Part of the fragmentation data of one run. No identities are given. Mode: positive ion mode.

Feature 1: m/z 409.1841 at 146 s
BEGIN PEAKS
86.1008 (18)
87.0421 (22)
168.0357 (19)
185.1639 (14)
188.0202 (21)
197.0445 (14)
209.0755 (15)
216.1314 (23)
221.0780 (22)
223.0991 (22)
237.1084 (22)
239.1212 (22)
261.0671 (20)
266.1401 (23)
271.0980 (15)
278.1538 (18)
347.1430 (22)
365.1512 (19)
389.1342 (22)
393.3056 (24)
407.2692 (26)
409.1824 (100)
END PEAKS

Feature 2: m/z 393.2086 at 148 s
BEGIN PEAKS
143.1048 (3)
193.0921 (3)
221.0750 (2)
223.0960 (3)
228.1363 (2)
233.1537 (2)
237.0807 (2)
247.0884 (3)
270.1609 (2)
301.1006 (2)
310.1523 (3)
312.6967 (2)
313.1547 (2)
327.1181 (3)
331.1103 (3)
346.2419 (2)
357.2334 (2)
374.1950 (2)
374.9967 (3)
375.1934 (2)
391.2190 (3)
393.2094 (100)
END PEAKS

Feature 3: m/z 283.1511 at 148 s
BEGIN PEAKS
87.0532 (8)
99.0436 (9)
143.0857 (7)
147.0795 (7)
162.0542 (7)
172.0608 (8)
184.0707 (7)
187.1119 (10)
222.1096 (7)
223.0960 (5)
238.8717 (5)
240.1261 (11)
240.1755 (9)
242.0153 (5)
249.1148 (8)
251.0453 (6)
262.1299 (6)
265.1367 (7)
267.1523 (11)
268.0799 (9)
281.1309 (13)
283.1523 (100)
END PEAKS

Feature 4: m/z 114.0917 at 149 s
BEGIN PEAKS
97.0696 (34)
114.0914 (100)
END PEAKS

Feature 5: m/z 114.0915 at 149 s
BEGIN PEAKS
97.0833 (27)
114.0909 (100)
END PEAKS

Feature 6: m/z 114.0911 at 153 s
BEGIN PEAKS
96.0813 (21)
114.0916 (100)
END PEAKS

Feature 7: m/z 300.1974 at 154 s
BEGIN PEAKS
99.0455 (35)
102.0905 (65)
107.0865 (30)
115.0366 (29)
123.1195 (50)
132.0582 (22)
156.8065 (22)
159.0680 (45)
190.0380 (33)
202.1043 (76)
203.0726 (35)
204.1146 (22)
206.1400 (24)
209.1157 (41)
216.1240 (50)
239.1272 (42)
245.1186 (55)
255.1640 (24)
265.1759 (25)
278.1901 (32)
279.2041 (28)
300.2003 (100)
END PEAKS

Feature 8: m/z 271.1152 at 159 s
BEGIN PEAKS
91.0483 (39)
113.9569 (28)
123.0782 (26)
140.0645 (31)
160.1332 (40)
177.0889 (31)
185.0933 (39)
196.1090 (30)
201.0919 (25)
210.1162 (24)
212.0983 (26)
219.1010 (44)
229.0123 (27)
234.1552 (34)
235.0916 (26)
237.1542 (32)
239.1518 (28)
247.0307 (100)
249.0596 (32)
252.1223 (36)
253.1416 (24)
265.0447 (30)
END PEAKS

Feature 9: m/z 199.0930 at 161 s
BEGIN PEAKS
97.0676 (22)
102.0910 (17)
109.1073 (23)
139.0788 (21)
149.0107 (24)
152.0551 (28)
153.1005 (15)
155.0707 (18)
177.9805 (21)
181.0811 (18)
181.1213 (12)
199.0931 (100)
END PEAKS

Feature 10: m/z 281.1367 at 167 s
BEGIN PEAKS
123.0417 (54)
139.0413 (33)
140.0387 (25)
143.1024 (29)
161.0949 (21)
167.0716 (18)
169.1165 (25)
176.0253 (17)
180.0803 (25)
180.1364 (21)
189.0949 (23)
197.0752 (24)
205.1634 (17)
223.0931 (18)
229.0457 (21)
232.1150 (22)
245.1445 (25)
264.1653 (28)
265.1404 (39)
265.1696 (18)
269.0460 (18)
281.1331 (100)
END PEAKS

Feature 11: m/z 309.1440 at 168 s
BEGIN PEAKS
119.0510 (11)
139.0500 (17)
156.1116 (10)
169.0258 (14)
169.0569 (10)
170.9602 (11)
173.1185 (11)
181.0517 (12)
185.1205 (10)
190.1040 (11)
191.9895 (12)
247.0916 (10)
249.1432 (10)
263.2016 (11)
266.0914 (10)
267.1580 (11)
275.1494 (10)
275.1758 (11)
297.0883 (10)
299.0826 (17)
307.1559 (18)
309.1448 (100)
END PEAKS

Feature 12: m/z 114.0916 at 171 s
BEGIN PEAKS
91.1586 (3)
114.0926 (100)
END PEAKS

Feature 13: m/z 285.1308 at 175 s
BEGIN PEAKS
93.0698 (8)
99.0413 (10)
123.1167 (11)
147.1157 (10)
152.0723 (12)
155.0484 (8)
156.0195 (7)
161.0999 (9)
162.0796 (10)
165.0876 (5)
173.0941 (5)
179.0688 (8)
188.0584 (9)
202.0829 (11)
204.1292 (7)
266.2180 (8)
267.1514 (6)
269.1613 (12)
278.1071 (8)
283.1546 (7)
283.2183 (5)
285.1313 (100)
END PEAKS

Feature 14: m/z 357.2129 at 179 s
BEGIN PEAKS
81.0689 (19)
99.0440 (20)
101.0613 (23)
123.1150 (20)
143.0887 (28)
154.0678 (23)
159.0648 (46)
176.0894 (20)
199.1828 (23)
202.1078 (49)
203.1120 (19)
216.1221 (100)
242.1347 (19)
244.1511 (23)
245.1541 (23)
250.1565 (23)
250.9850 (23)
256.1476 (25)
277.1246 (23)
281.1271 (20)
331.1424 (20)
357.2167 (65)
END PEAKS

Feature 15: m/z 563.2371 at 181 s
BEGIN PEAKS
209.0495 (12)
223.1613 (12)
225.0753 (13)
227.0609 (29)
245.0708 (16)
246.0721 (12)
255.0144 (10)
263.0743 (23)
299.1408 (15)
301.0937 (41)
301.1453 (9)
302.0908 (12)
302.1127 (14)
304.2081 (11)
311.1771 (11)
317.0856 (10)
318.0686 (9)
318.8469 (11)
319.1044 (100)
321.1697 (9)
445.0332 (9)
563.2366 (81)
END PEAKS

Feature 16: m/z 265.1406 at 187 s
BEGIN PEAKS
97.0636 (16)
101.0573 (16)
123.1159 (10)
125.0589 (13)
154.0925 (15)
167.1124 (14)
179.1059 (14)
187.1362 (14)
197.1224 (15)
206.1140 (12)
209.1040 (12)
214.0865 (18)
227.0593 (11)
227.0814 (21)
228.0156 (12)
231.1114 (12)
243.1440 (11)
246.0786 (13)
247.1100 (17)
249.1081 (12)
249.1468 (11)
265.1418 (100)
END PEAKS

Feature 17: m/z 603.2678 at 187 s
BEGIN PEAKS
191.0357 (12)
205.0804 (11)
215.0900 (14)
227.0624 (18)
245.0263 (12)
245.0715 (33)
250.0803 (11)
263.0844 (12)
291.1724 (13)
307.1519 (20)
312.0698 (15)
351.1501 (13)
368.1020 (11)
391.1751 (12)
411.1693 (12)
415.1622 (100)
415.2254 (12)
416.1601 (13)
421.1672 (12)
433.1728 (30)
434.1681 (18)
560.5128 (14)
END PEAKS

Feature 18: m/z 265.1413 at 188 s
BEGIN PEAKS
84.8910 (6)
115.0778 (6)
125.0579 (9)
125.0880 (8)
151.1085 (6)
162.0490 (10)
165.0900 (6)
173.0887 (7)
176.1149 (6)
197.1225 (9)
202.0601 (7)
204.8837 (6)
209.1164 (10)
211.1132 (6)
217.0895 (13)
222.1806 (10)
231.1387 (6)
238.1333 (14)
245.1262 (8)
249.1114 (9)
249.1491 (11)
265.1425 (100)
END PEAKS

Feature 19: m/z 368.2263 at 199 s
BEGIN PEAKS
89.0639 (23)
99.0435 (34)
113.0594 (100)
114.0632 (39)
121.0671 (28)
155.1053 (23)
172.0580 (29)
174.0779 (25)
179.0020 (29)
180.1175 (22)
205.1204 (23)
222.1064 (28)
234.1794 (25)
280.0764 (27)
291.1453 (26)
293.1570 (25)
298.0361 (26)
303.0975 (24)
310.1766 (29)
330.8418 (25)
351.2004 (29)
352.2034 (35)
END PEAKS

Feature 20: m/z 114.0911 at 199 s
BEGIN PEAKS
109.1655 (10)
114.0905 (100)
END PEAKS

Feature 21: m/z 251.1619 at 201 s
BEGIN PEAKS
85.0654 (6)
95.0864 (5)
101.0594 (5)
102.0649 (7)
139.1164 (8)
153.0858 (5)
168.9585 (5)
173.1046 (5)
175.0779 (8)
180.0776 (5)
181.0677 (7)
187.0874 (5)
189.0510 (7)
201.0848 (4)
215.1049 (4)
221.1016 (10)
227.9588 (6)
233.1537 (6)
235.1261 (6)
235.1650 (4)
249.0833 (4)
251.1613 (100)
END PEAKS

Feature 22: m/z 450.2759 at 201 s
BEGIN PEAKS
89.0640 (67)
97.0735 (62)
131.0920 (83)
133.0849 (64)
177.0969 (79)
185.0988 (67)
198.0941 (100)
207.0704 (64)
217.0780 (64)
221.1390 (71)
223.0900 (67)
238.0199 (71)
251.1588 (98)
253.1005 (86)
265.1598 (81)
271.1864 (64)
338.1630 (67)
339.1525 (69)
361.1700 (62)
398.0988 (79)
429.4763 (74)
435.2113 (83)
END PEAKS

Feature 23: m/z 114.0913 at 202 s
BEGIN PEAKS
95.0883 (11)
114.0920 (100)
END PEAKS

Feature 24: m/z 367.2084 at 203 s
BEGIN PEAKS
99.0456 (15)
129.0728 (15)
165.0877 (13)
167.0741 (14)
177.0546 (13)
188.0912 (17)
199.0989 (17)
207.0999 (15)
244.0956 (23)
251.1294 (32)
252.1288 (15)
252.1763 (17)
277.0985 (16)
291.1540 (15)
321.1022 (15)
336.0826 (14)
341.7689 (24)
347.1393 (13)
351.1507 (15)
353.0864 (15)
365.2054 (26)
367.2088 (100)
END PEAKS

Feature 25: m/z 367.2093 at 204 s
BEGIN PEAKS
107.0888 (26)
115.0738 (26)
139.0767 (22)
175.0466 (24)
179.1278 (27)
183.0942 (22)
203.1378 (26)
217.1224 (22)
222.1515 (24)
234.1310 (26)
249.1404 (29)
252.1260 (28)
265.1408 (23)
277.0989 (22)
285.0887 (22)
290.1853 (24)
299.1622 (29)
319.1892 (27)
339.9604 (24)
365.0946 (24)
365.1885 (62)
367.2108 (100)
END PEAKS

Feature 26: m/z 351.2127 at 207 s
BEGIN PEAKS
101.0633 (21)
107.0905 (16)
115.0778 (24)
142.0488 (16)
163.0722 (16)
181.0460 (12)
184.0704 (16)
207.0701 (17)
207.0930 (27)
216.1076 (15)
243.0664 (16)
263.1721 (16)
281.1405 (20)
283.1308 (18)
286.1715 (13)
288.9847 (20)
289.1404 (14)
307.0418 (14)
333.1313 (16)
334.2372 (16)
349.1950 (28)
351.2093 (100)
END PEAKS

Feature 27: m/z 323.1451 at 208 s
BEGIN PEAKS
109.0968 (9)
121.0627 (9)
129.0907 (10)
149.0081 (9)
151.0424 (7)
178.0919 (7)
183.0156 (9)
185.1311 (8)
203.1003 (8)
204.0721 (10)
211.0697 (9)
228.1390 (8)
233.0623 (8)
243.1254 (7)
267.0665 (9)
273.1377 (7)
288.1289 (10)
306.2956 (9)
314.1525 (8)
321.0839 (9)
321.2552 (7)
323.1445 (100)
END PEAKS

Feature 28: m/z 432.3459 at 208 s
BEGIN PEAKS
81.0940 (15)
139.0481 (13)
139.0740 (15)
147.0793 (12)
147.1252 (15)
189.1056 (12)
209.1170 (14)
221.0984 (14)
228.0939 (14)
243.0261 (13)
251.0955 (14)
253.0844 (14)
257.1048 (20)
309.1393 (19)
313.1015 (16)
344.0586 (14)
377.2248 (23)
383.9654 (16)
404.7497 (18)
423.1642 (13)
430.0249 (13)
432.3467 (100)
END PEAKS

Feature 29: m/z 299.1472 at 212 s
BEGIN PEAKS
95.0845 (8)
96.0520 (8)
141.0704 (9)
171.0826 (17)
207.1392 (11)
209.1158 (9)
209.1380 (9)
210.1481 (11)
229.1149 (9)
233.1507 (10)
239.1427 (8)
241.1146 (11)
255.1673 (9)
257.0572 (11)
260.1026 (9)
264.2299 (11)
265.1015 (10)
269.1472 (16)
273.1347 (9)
297.1660 (19)
297.2368 (9)
299.1484 (100)
END PEAKS

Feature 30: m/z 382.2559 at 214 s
BEGIN PEAKS
89.0584 (23)
95.0845 (23)
123.0407 (22)
123.1158 (25)
133.1016 (28)
179.1007 (19)
180.0802 (22)
187.1065 (20)
211.1799 (21)
239.1253 (29)
251.1273 (20)
262.2170 (41)
263.2176 (19)
290.2128 (35)
292.2238 (20)
301.1472 (19)
322.1664 (28)
346.2418 (25)
349.1978 (20)
366.2098 (22)
380.1782 (19)
382.2568 (100)
END PEAKS

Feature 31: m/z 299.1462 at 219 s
BEGIN PEAKS
99.0674 (21)
157.1409 (26)
166.0999 (16)
169.1035 (16)
171.0774 (19)
181.0571 (15)
187.0303 (17)
197.0528 (20)
199.0736 (18)
207.0217 (16)
209.1504 (16)
227.1298 (21)
237.1451 (14)
239.1612 (21)
243.0978 (29)
263.0400 (15)
265.0774 (14)
269.0329 (16)
281.0756 (19)
282.9671 (13)
297.1707 (15)
299.1499 (100)
END PEAKS

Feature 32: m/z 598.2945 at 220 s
BEGIN PEAKS
153.0488 (30)
181.0785 (26)
184.0437 (28)
184.0705 (100)
185.0772 (26)
189.0484 (26)
205.0493 (29)
249.1054 (39)
260.0802 (25)
267.1222 (20)
283.1748 (25)
311.1949 (20)
328.1563 (25)
337.1970 (22)
339.1930 (22)
353.1931 (25)
374.6883 (28)
379.2198 (25)
444.6850 (22)
595.2952 (22)
595.3469 (32)
598.2953 (78)
END PEAKS

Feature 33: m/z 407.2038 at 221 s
BEGIN PEAKS
139.0507 (24)
161.0671 (27)
177.0652 (29)
179.0716 (26)
183.0940 (25)
189.0402 (27)
189.1278 (31)
197.1220 (22)
199.0989 (27)
207.0762 (25)
211.1106 (23)
241.1116 (24)
249.1015 (22)
251.1257 (52)
265.1177 (25)
304.2154 (27)
314.0824 (23)
347.2284 (47)
369.1771 (28)
386.6594 (32)
405.1828 (40)
407.2064 (100)
END PEAKS

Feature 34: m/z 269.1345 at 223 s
BEGIN PEAKS
97.0677 (20)
105.0296 (10)
179.0663 (20)
207.1394 (16)
207.1852 (12)
209.1505 (11)
210.1136 (17)
216.9433 (16)
221.0959 (17)
222.1395 (19)
233.0719 (11)
236.0487 (27)
248.1134 (17)
251.1244 (14)
269.1336 (100)
END PEAKS

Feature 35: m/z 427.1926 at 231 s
BEGIN PEAKS
97.0972 (8)
137.0618 (10)
160.1208 (10)
179.1089 (8)
209.0805 (8)
223.0974 (10)
225.1100 (100)
226.1132 (14)
239.0874 (8)
261.0318 (10)
267.1093 (21)
280.1569 (8)
299.1068 (8)
309.0742 (8)
349.2650 (10)
367.2474 (10)
373.2559 (13)
407.2062 (9)
407.2464 (9)
413.0379 (9)
425.2143 (38)
427.1946 (33)
END PEAKS

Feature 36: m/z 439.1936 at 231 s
BEGIN PEAKS
95.0865 (26)
113.0659 (21)
146.0983 (21)
191.1049 (20)
202.1057 (23)
225.1055 (36)
233.1628 (27)
237.1452 (21)
265.1405 (20)
267.0930 (24)
275.1628 (30)
309.1713 (21)
335.1305 (23)
359.1748 (22)
367.1787 (20)
389.2051 (23)
394.2740 (23)
395.1444 (20)
395.1959 (20)
437.1540 (23)
437.2747 (30)
439.1914 (100)
END PEAKS

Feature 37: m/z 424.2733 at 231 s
BEGIN PEAKS
121.0432 (11)
123.0430 (10)
186.0974 (15)
200.0809 (18)
207.0935 (11)
207.1353 (11)
209.0820 (28)
213.1090 (12)
217.1414 (15)
223.0724 (12)
225.1101 (100)
245.1048 (12)
248.1384 (12)
274.9877 (11)
279.0846 (12)
309.1468 (13)
314.1743 (15)
363.2207 (11)
372.9981 (18)
387.1570 (11)
387.2007 (13)
424.2777 (18)
END PEAKS

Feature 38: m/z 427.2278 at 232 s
BEGIN PEAKS
151.1210 (16)
206.1288 (15)
209.0814 (13)
223.0974 (14)
225.1101 (100)
226.1141 (56)
227.1299 (22)
237.0870 (18)
239.1213 (13)
260.1125 (13)
266.1045 (13)
287.0825 (20)
300.1548 (13)
312.1338 (16)
401.1686 (13)
404.7104 (16)
407.2223 (18)
409.2502 (16)
410.2298 (14)
415.1574 (14)
425.1419 (12)
425.2108 (67)
END PEAKS

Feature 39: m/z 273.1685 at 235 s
BEGIN PEAKS
97.0992 (18)
107.0908 (10)
125.0971 (20)
157.0762 (12)
168.1391 (12)
171.1049 (14)
171.1401 (7)
186.0377 (19)
193.1255 (9)
199.1131 (12)
213.0103 (16)
214.1832 (15)
217.1509 (22)
221.1137 (16)
226.2155 (16)
233.0811 (8)
244.8370 (12)
245.7507 (6)
246.8008 (9)
256.2120 (19)
257.1277 (16)
273.1704 (100)
END PEAKS

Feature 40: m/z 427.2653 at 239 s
BEGIN PEAKS
123.0760 (15)
128.0791 (16)
151.1086 (14)
192.0721 (14)
200.1087 (17)
203.0890 (28)
223.1434 (15)
226.0803 (20)
234.8687 (15)
248.1317 (23)
249.0706 (25)
261.1215 (18)
282.1333 (14)
283.1745 (18)
301.1764 (14)
331.1934 (15)
379.2737 (22)
388.9885 (20)
413.1060 (17)
425.2028 (14)
425.2516 (20)
427.2653 (100)
END PEAKS

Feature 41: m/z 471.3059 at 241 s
BEGIN PEAKS
117.0690 (23)
123.1048 (24)
143.1143 (21)
183.0885 (25)
189.1004 (26)
202.0971 (34)
211.1250 (21)
214.0956 (23)
216.1284 (25)
261.1065 (27)
309.0801 (23)
328.2718 (26)
351.6882 (23)
355.0987 (20)
371.2156 (45)
375.2205 (21)
399.1128 (20)
427.3083 (21)
453.6876 (23)
469.0910 (27)
469.2427 (51)
471.3113 (100)
END PEAKS

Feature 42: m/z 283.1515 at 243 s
BEGIN PEAKS
95.0844 (9)
123.0451 (13)
133.1038 (21)
137.0593 (12)
195.0312 (11)
221.1993 (13)
240.0643 (7)
266.2049 (14)
268.0863 (10)
279.0477 (15)
283.1512 (100)
END PEAKS

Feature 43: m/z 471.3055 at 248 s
BEGIN PEAKS
102.0928 (66)
123.1027 (26)
123.1189 (29)
135.0849 (22)
175.0728 (27)
195.1399 (26)
210.1251 (26)
215.0671 (29)
225.0219 (21)
247.0073 (23)
259.1199 (26)
261.1009 (21)
295.1078 (21)
302.2043 (37)
320.8954 (24)
343.1180 (25)
370.2226 (21)
386.2250 (34)
401.2125 (28)
453.2300 (36)
457.1815 (26)
471.3097 (100)
END PEAKS

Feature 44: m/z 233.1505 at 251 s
BEGIN PEAKS
96.9796 (4)
99.0794 (10)
112.9898 (17)
175.0835 (22)
199.1160 (10)
216.0498 (11)
233.1536 (100)
END PEAKS

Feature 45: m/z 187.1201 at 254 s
BEGIN PEAKS
95.0884 (16)
159.1118 (18)
170.9706 (19)
171.0956 (7)
187.1200 (100)
END PEAKS

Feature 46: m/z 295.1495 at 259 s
BEGIN PEAKS
83.0516 (7)
123.0385 (3)
163.1080 (8)
167.1050 (7)
171.1008 (6)
173.1387 (9)
189.1086 (6)
192.1662 (6)
203.1062 (8)
205.0550 (7)
237.1512 (5)
271.0946 (12)
276.2604 (8)
279.1210 (4)
288.1394 (8)
295.1507 (100)
END PEAKS

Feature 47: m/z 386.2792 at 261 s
BEGIN PEAKS
121.0936 (13)
125.1016 (13)
151.0942 (16)
169.1218 (19)
173.1179 (16)
181.1212 (14)
182.0904 (12)
197.0866 (15)
221.0900 (13)
231.1302 (13)
234.1129 (14)
237.0932 (14)
247.0825 (13)
250.1566 (19)
271.0917 (14)
272.2011 (16)
277.2215 (16)
305.1716 (13)
338.6507 (14)
366.1340 (15)
367.1240 (17)
386.2816 (100)
END PEAKS

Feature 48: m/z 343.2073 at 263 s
BEGIN PEAKS
155.1081 (16)
158.0911 (20)
165.0264 (22)
165.0903 (22)
182.0768 (23)
206.0802 (15)
212.0666 (16)
225.0846 (22)
227.1209 (23)
238.0201 (17)
243.0607 (20)
245.1297 (23)
259.1594 (17)
277.0788 (27)
281.1879 (18)
293.2189 (15)
302.2146 (17)
307.1577 (16)
327.0859 (16)
334.1578 (17)
339.0941 (17)
343.2068 (100)
END PEAKS

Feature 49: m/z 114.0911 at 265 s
BEGIN PEAKS
95.0864 (20)
114.0908 (100)
END PEAKS

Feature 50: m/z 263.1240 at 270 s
BEGIN PEAKS
84.0544 (18)
163.1458 (27)
199.1405 (18)
205.1572 (14)
206.0595 (12)
212.7712 (4)
221.0922 (25)
223.0301 (21)
232.8796 (4)
245.1758 (16)
263.1224 (100)
END PEAKS

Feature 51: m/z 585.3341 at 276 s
BEGIN PEAKS
109.0991 (23)
163.1056 (22)
170.0943 (26)
176.0888 (24)
211.1657 (22)
216.1241 (78)
243.1384 (26)
267.1614 (26)
272.2996 (30)
277.2148 (24)
312.8555 (29)
323.1397 (26)
327.1436 (26)
355.1666 (26)
361.1780 (27)
371.2157 (38)
389.6964 (24)
391.1996 (23)
483.7702 (26)
499.2090 (23)
564.7418 (26)
585.3373 (100)
END PEAKS

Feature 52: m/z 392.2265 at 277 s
BEGIN PEAKS
113.0605 (100)
114.0662 (11)
115.9448 (9)
125.1015 (8)
155.1130 (8)
157.0910 (7)
165.0928 (10)
170.1176 (7)
189.1250 (9)
205.1206 (7)
225.0786 (7)
240.2342 (8)
245.1400 (9)
270.1283 (8)
279.1577 (9)
284.9908 (8)
293.1642 (11)
307.1172 (10)
333.2333 (9)
373.2288 (11)
383.1547 (11)
390.2429 (7)
END PEAKS

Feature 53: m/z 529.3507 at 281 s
BEGIN PEAKS
207.0930 (15)
245.0669 (16)
256.2305 (18)
265.1530 (15)
277.1711 (17)
311.1312 (17)
315.1946 (15)
321.2409 (16)
322.1589 (15)
327.2006 (15)
339.9558 (19)
355.0795 (16)
355.6914 (16)
407.6877 (15)
425.1820 (17)
494.7240 (16)
498.5140 (18)
512.2310 (16)
513.2682 (15)
527.2502 (15)
527.3266 (20)
529.3470 (100)
END PEAKS

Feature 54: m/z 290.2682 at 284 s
BEGIN PEAKS
107.0824 (7)
111.0819 (8)
123.0760 (7)
135.0269 (8)
139.0694 (8)
147.1157 (8)
177.0968 (8)
185.0337 (8)
205.0378 (9)
213.2251 (7)
228.1723 (7)
236.2390 (7)
237.2063 (7)
241.0619 (7)
255.1003 (7)
257.2167 (7)
271.2183 (7)
272.2678 (8)
273.1864 (41)
273.2628 (7)
288.2910 (11)
290.2677 (100)
END PEAKS

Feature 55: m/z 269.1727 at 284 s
BEGIN PEAKS
129.0886 (18)
148.0423 (18)
151.1111 (12)
157.0335 (4)
157.0884 (24)
191.9204 (14)
200.1032 (16)
214.2032 (4)
216.9430 (20)
223.1048 (17)
223.1311 (24)
224.0935 (14)
224.1352 (26)
240.2328 (18)
249.0204 (29)
253.0529 (17)
263.0786 (17)
269.1732 (100)
END PEAKS

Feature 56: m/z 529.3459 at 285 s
BEGIN PEAKS
155.1130 (23)
170.1020 (16)
193.1254 (16)
201.0397 (22)
227.1298 (18)
240.2280 (16)
241.2384 (15)
248.0787 (18)
260.1059 (18)
285.1421 (18)
313.1846 (18)
322.2059 (15)
332.9684 (16)
343.2395 (15)
353.1314 (20)
356.9965 (19)
401.2163 (18)
519.0649 (26)
519.5005 (20)
526.2766 (20)
527.3154 (16)
529.3492 (100)
END PEAKS

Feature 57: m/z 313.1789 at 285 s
BEGIN PEAKS
127.1142 (27)
149.0594 (21)
179.1808 (20)
182.0929 (20)
189.0867 (24)
192.1441 (16)
197.0473 (20)
201.0877 (20)
219.9306 (17)
235.0827 (17)
239.1212 (27)
255.2787 (17)
267.1450 (25)
270.2920 (18)
275.1032 (30)
278.1804 (18)
286.0744 (17)
292.0810 (23)
296.0835 (23)
301.1319 (25)
311.1493 (20)
313.1826 (100)
END PEAKS

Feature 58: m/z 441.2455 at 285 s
BEGIN PEAKS
95.0826 (24)
99.0654 (18)
116.1164 (18)
117.0906 (16)
163.1844 (17)
167.0536 (22)
167.1128 (21)
201.0200 (21)
219.0544 (22)
225.1067 (17)
225.1413 (19)
239.1428 (18)
247.1480 (21)
251.1748 (21)
258.0800 (18)
273.1447 (17)
301.1802 (16)
311.1423 (16)
393.1674 (17)
425.2402 (16)
439.1882 (16)
441.2424 (100)
END PEAKS

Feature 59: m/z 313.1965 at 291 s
BEGIN PEAKS
76.9502 (23)
105.0315 (22)
105.0724 (19)
117.0625 (36)
141.1248 (26)
167.1487 (21)
191.1460 (34)
198.0996 (37)
203.0579 (20)
209.1243 (19)
238.1212 (21)
249.1116 (25)
259.8616 (19)
269.1373 (25)
277.2144 (20)
280.2649 (83)
281.2543 (27)
283.1411 (23)
284.1742 (28)
291.0572 (31)
291.1353 (20)
313.1963 (100)
END PEAKS

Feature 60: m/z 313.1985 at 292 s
BEGIN PEAKS
99.0791 (13)
119.8387 (27)
149.0567 (22)
153.0880 (19)
156.0641 (27)
165.0900 (16)
221.1220 (18)
231.1932 (37)
239.1177 (27)
245.0731 (24)
251.2028 (13)
253.1572 (20)
257.1877 (17)
261.0377 (23)
271.2615 (30)
283.0806 (21)
294.2149 (27)
295.0558 (14)
295.1106 (16)
305.1465 (34)
311.2305 (31)
313.1970 (100)
END PEAKS

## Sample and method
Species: Homo sapiens
MS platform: maXis
Preparation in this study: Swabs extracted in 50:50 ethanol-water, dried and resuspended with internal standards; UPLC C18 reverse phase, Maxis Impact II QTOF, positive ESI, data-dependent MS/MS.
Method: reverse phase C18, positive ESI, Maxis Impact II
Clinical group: healthy
Material: skin swab, lower back
Time: Week 8
Study: Lululemon clothes study
